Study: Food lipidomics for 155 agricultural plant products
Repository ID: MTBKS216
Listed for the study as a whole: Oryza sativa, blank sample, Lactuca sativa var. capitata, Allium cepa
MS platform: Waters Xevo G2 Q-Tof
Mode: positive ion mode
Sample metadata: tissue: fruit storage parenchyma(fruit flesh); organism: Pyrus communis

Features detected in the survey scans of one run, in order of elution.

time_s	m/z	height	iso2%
3	146.986	2.6e2	-
4	251.188	3.2e2	-
4	128.107	2.8e2	-
4	146.981	2.8e2	-
4	144.983	6.0e2	-
5	147.934	7.4e2	-
6	190.958	5.4e2	-
6	169.136	3.2e2	-
6	129.103	6.0e2	-
6	197.004	5.9e2	-
6	199.168	2.6e2	-
6	188.956	5.2e2	-
6	188.961	8.5e2	-
7	149.025	3.5e2	-
8	147.932	6.1e2	-
8	199.175	2.3e2	-
8	301.218	3.1e2	-
9	170.129	5.3e2	-
9	144.979	5.9e2	-
9	131.105	2.4e2	-
9	251.186	2.9e2	-
10	196.999	8.1e2	-
10	181.116	4.6e2	-
10	190.956	5.0e2	-
10	146.982	3.9e2	-
11	172.962	2.5e2	-
11	149.026	2.5e2	-
12	188.958	8.0e2	-
12	170.133	6.3e2	-
12	155.981	4.3e2	-
12	149.937	3.4e2	-
12	182.988	3.3e2	-
12	128.107	2.4e2	-
12	147.936	5.0e2	-
12	146.978	3.6e2	-
13	190.960	6.2e2	-
13	144.982	5.6e2	-
13	182.982	2.8e2	-
13	147.932	7.0e2	-
13	197.002	5.1e2	-
